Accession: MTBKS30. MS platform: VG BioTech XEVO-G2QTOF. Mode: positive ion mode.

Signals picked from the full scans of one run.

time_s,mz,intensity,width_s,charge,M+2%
290,571.235,1.3e2,1,-,-
290,580.398,1.2e2,3,-,-
290,607.289,2.6e2,2,-,-
290,567.215,2.1e2,1,-,-
290,453.268,1.4e2,1,-,-
290,592.286,2.4e2,2,-,-
290,441.307,2.3e2,2,-,-
290,151.076,1.8e2,1,-,-
290,171.993,1.7e2,2,-,-
290,202.954,1.6e2,1,-,-
290,155.107,1.3e2,3,-,-
290,191.144,3.6e2,4,-,-
290,308.095,2.2e2,4,-,-
290,184.985,1.5e2,3,-,-
290,139.111,1.2e2,4,-,-
290,157.998,1.2e2,2,-,-
291,128.951,2.6e2,4,-,-
291,423.284,2.4e2,3,-,-
291,579.383,1.9e2,4,-,-
291,574.273,1.6e2,2,-,-
291,421.194,1.4e2,2,-,-
291,440.193,1.3e2,4,-,-
291,245.116,3.0e2,3,-,-
291,495.155,2.0e2,2,-,-
291,405.278,1.7e2,3,-,-
291,603.343,1.6e2,3,-,-
291,123.115,1.2e2,6,-,-
291,123.080,1.2e2,3,-,-
291,603.355,1.9e2,3,-,-
291,551.239,1.7e2,6,-,-
291,133.100,1.6e2,3,-,-
291,570.241,1.6e2,3,-,-
291,193.123,1.4e2,3,-,-
292,610.303,3.3e2,3,-,-
292,504.296,2.9e2,3,-,-
292,154.989,1.9e2,4,-,-
292,574.292,1.8e2,3,-,-
292,469.259,1.3e2,5,-,-
292,119.083,1.3e2,3,-,-
293,504.281,3.5e2,4,1,-
293,175.149,3.3e2,3,-,-
293,135.117,3.3e2,3,-,-
293,593.290,3.2e2,4,-,-
293,504.273,3.0e2,4,-,-
293,109.100,1.9e2,4,-,-
293,182.983,1.7e2,6,-,-
293,583.228,1.5e2,4,-,-
293,169.119,1.3e2,4,-,-
294,153.124,1.3e2,4,-,-
294,171.143,1.9e2,2,-,-
294,778.360,1.4e2,2,-,-
294,811.376,1.3e2,3,-,-
294,484.279,2.0e2,2,-,-
294,565.215,1.4e2,3,-,-
294,142.126,1.5e2,3,-,-
294,199.987,1.4e2,5,-,-
295,433.110,1.6e2,2,-,-
295,624.253,2.1e2,3,-,-
295,509.182,1.5e2,2,-,-
295,505.204,2.9e2,3,-,-
295,173.152,1.4e2,2,-,-
295,186.952,1.4e2,2,-,-
295,112.017,3.7e2,5,-,-
295,442.306,3.2e2,1,-,-
295,171.991,1.6e2,3,-,-
295,211.132,1.5e2,3,-,-
295,130.051,1.4e2,1,-,-
295,197.116,1.2e2,1,-,-
296,590.276,1.8e2,1,-,-
296,309.227,1.7e2,2,-,-
296,405.288,1.6e2,2,-,-
296,199.985,1.3e2,2,-,-
296,110.020,3.8e2,3,-,-
296,424.298,2.1e2,2,-,-
296,169.122,1.9e2,2,-,-
296,491.175,1.3e2,3,-,-
296,406.285,1.3e2,1,-,-
296,428.209,1.3e2,1,-,-
296,469.254,1.2e2,2,-,-
296,195.136,2.5e2,2,-,-
296,130.963,2.3e2,7,-,-
296,565.205,2.1e2,1,-,-
296,549.215,2.1e2,2,-,-
296,128.947,2.0e2,1,-,-
296,191.141,2.0e2,2,-,-
296,585.236,1.6e2,1,-,-
296,209.152,1.3e2,1,-,-
296,190.958,1.3e2,1,-,-
296,265.154,1.2e2,2,-,-
296,186.957,2.4e2,1,-,-
296,424.284,1.4e2,2,-,-
296,163.039,2.8e2,1,-,-
296,567.220,2.3e2,2,-,-
296,102.032,1.4e2,1,-,-
296,113.964,1.3e2,2,-,-
296,405.277,3.0e2,3,-,-
296,443.307,1.5e2,1,-,-
296,141.959,1.3e2,1,-,-
297,309.221,3.0e2,2,-,-
297,155.108,1.5e2,2,-,-
297,255.171,1.3e2,2,-,-
297,425.305,1.3e2,2,-,-
297,148.062,1.8e2,3,-,-
298,576.288,1.7e2,5,-,-
298,608.301,1.2e2,2,-,-
298,425.267,3.2e2,5,-,-
298,125.096,2.0e2,3,-,-
298,825.433,2.0e2,5,-,-
298,163.035,1.5e2,4,-,-
299,365.140,3.9e2,5,-,-
299,459.311,3.6e2,2,-,-
299,420.193,3.3e2,3,-,-
299,553.247,2.6e2,5,-,-
299,205.070,2.5e2,6,-,-
299,442.300,2.2e2,5,-,-
299,807.432,2.1e2,4,-,-
299,387.673,1.8e2,4,-,-
299,123.080,1.6e2,6,-,-
299,127.040,1.2e2,5,-,-
300,405.290,1.5e2,5,-,-
300,590.268,1.5e2,5,-,-
300,471.265,1.2e2,5,-,-
303,757.461,3.4e2,4,-,-
303,551.221,3.3e2,5,-,-
303,405.280,2.1e2,1,-,-
303,537.251,1.7e2,3,-,-
303,625.303,1.7e2,1,-,-
303,754.307,1.6e2,3,-,-
303,188.957,1.4e2,1,-,-
303,595.385,1.3e2,4,-,-
303,608.287,4.0e2,6,1,-
303,432.343,3.4e2,3,-,-
303,666.311,2.5e2,1,-,-
303,404.182,1.7e2,2,-,-
303,158.001,1.3e2,6,-,-
303,677.340,2.0e2,4,-,-
303,607.155,1.4e2,2,-,-
303,211.130,2.0e2,1,-,-
303,171.992,2.0e2,5,-,-
303,459.304,1.9e2,2,-,-
303,575.282,1.5e2,2,-,-
303,207.674,3.6e2,1,-,-
303,756.429,2.8e2,1,-,-
303,590.284,2.3e2,1,1,-
303,795.376,1.3e2,1,-,-
304,479.222,2.4e2,2,-,-
304,552.230,1.2e2,1,-,-
304,794.352,3.7e2,2,1,-
304,186.956,3.3e2,3,-,-
304,567.214,2.6e2,1,-,-
304,608.270,2.3e2,1,-,-
304,739.349,3.5e2,2,-,-
304,208.173,2.2e2,1,-,-
304,738.329,1.9e2,2,-,-
304,453.256,1.4e2,2,-,-
304,125.093,1.2e2,1,-,-
304,148.059,1.1e2,3,-,-
304,567.236,2.8e2,1,-,-
304,534.211,2.8e2,1,-,-
304,592.289,2.5e2,5,-,-
304,128.949,2.0e2,2,-,-
304,609.290,1.4e2,2,-,-
304,441.304,2.1e2,2,-,-
304,158.003,1.3e2,1,-,-
304,455.278,1.2e2,1,-,-
304,381.137,3.3e2,2,-,-
304,552.236,2.5e2,1,-,-
304,422.209,2.4e2,1,-,-
304,90.507,2.3e2,2,-,-
304,757.440,2.3e2,2,-,-
304,757.473,1.7e2,2,-,-
304,197.117,1.6e2,2,-,-
305,417.239,1.3e2,2,-,-
305,153.129,2.5e2,3,-,-
305,811.362,2.1e2,1,-,-
305,155.106,1.9e2,1,-,-
305,451.245,1.2e2,1,-,-
305,810.365,1.6e2,2,-,-
305,325.112,1.5e2,2,-,-
305,624.273,1.5e2,2,-,-
305,417.243,1.3e2,3,-,-
305,422.195,1.9e2,4,-,-
305,527.189,1.9e2,3,-,-
305,569.228,1.8e2,2,-,-
305,591.286,1.8e2,1,-,-
305,574.285,2.2e2,1,1,-
305,531.207,1.6e2,2,-,-
305,147.930,1.2e2,2,-,-
306,534.222,4.1e2,2,-,-
306,130.966,3.3e2,8,-,-
306,590.276,3.2e2,4,-,-
306,647.293,2.4e2,1,-,-
306,810.332,2.0e2,3,-,-
306,90.504,1.8e2,1,-,-
306,142.123,1.8e2,3,-,-
306,535.237,1.6e2,1,-,-
306,675.341,2.4e2,2,-,-
306,607.148,1.7e2,3,-,-
306,181.125,1.5e2,1,-,-
306,449.327,2.5e2,2,-,-
